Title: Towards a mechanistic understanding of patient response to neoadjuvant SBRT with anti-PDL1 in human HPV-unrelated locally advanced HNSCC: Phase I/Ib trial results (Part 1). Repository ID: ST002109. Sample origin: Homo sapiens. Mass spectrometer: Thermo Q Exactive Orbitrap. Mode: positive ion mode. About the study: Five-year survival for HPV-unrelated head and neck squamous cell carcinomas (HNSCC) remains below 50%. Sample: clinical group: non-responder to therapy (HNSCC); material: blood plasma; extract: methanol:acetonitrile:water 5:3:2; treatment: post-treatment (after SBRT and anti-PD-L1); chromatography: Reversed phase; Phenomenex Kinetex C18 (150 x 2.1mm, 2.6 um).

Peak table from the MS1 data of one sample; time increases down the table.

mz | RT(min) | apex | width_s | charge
785.650 | 1.97 | 2.3e5 | 7 | -
772.584 | 1.97 | 1.7e5 | 4 | 1
151.112 | 1.97 | 1.1e5 | 3 | -
302.215 | 1.97 | 1.1e5 | 2 | -
744.553 | 1.97 | 9.5e4 | 7 | 1
133.101 | 1.97 | 8.7e4 | 3 | -
794.604 | 1.97 | 7.2e4 | 8 | 1
209.154 | 1.97 | 6.3e4 | 4 | -
570.355 | 1.97 | 5.3e4 | 7 | -
342.780 | 1.97 | 5.1e4 | 3 | -
272.258 | 1.97 | 4.9e4 | 4 | -
566.321 | 1.97 | 4.5e4 | 6 | -
285.290 | 1.97 | 4.2e4 | 1 | -
256.263 | 1.97 | 4.2e4 | 4 | -
225.148 | 1.97 | 4.2e4 | 3 | -
797.586 | 1.97 | 3.9e4 | 7 | -
290.269 | 1.97 | 3.8e4 | 3 | -
534.295 | 1.97 | 3.7e4 | 4 | -
141.127 | 1.97 | 3.5e4 | 4 | -
99.081 | 1.97 | 2.6e4 | 2 | -
780.552 | 1.97 | 2.2e5 | 10 | -
834.600 | 1.97 | 2.1e5 | 4 | 1
214.180 | 1.97 | 1.7e5 | 2 | -
768.588 | 1.97 | 1.4e5 | 9 | 1
85.068 | 1.97 | 8.9e4 | 3 | -
227.200 | 1.97 | 8.5e4 | 3 | -
458.348 | 1.97 | 8.4e4 | 1 | -
227.164 | 1.97 | 7.7e4 | 2 | -
412.305 | 1.97 | 5.7e4 | 2 | -
144.138 | 1.97 | 4.3e4 | 3 | -
812.610 | 1.98 | 1.4e5 | 5 | -
225.999 | 1.98 | 1.2e5 | 4 | -
832.584 | 1.98 | 8.3e4 | 6 | -
203.091 | 1.98 | 5.1e4 | 3 | -
830.566 | 1.98 | 3.7e4 | 4 | -
183.149 | 1.98 | 3.3e4 | 3 | -
83.082 | 1.99 | 3.4e4 | 2 | -
83.040 | 2.00 | 7.7e4 | 2 | -
190.050 | 2.00 | 2.6e4 | 4 | -
111.520 | 2.00 | 2.6e4 | 4 | -
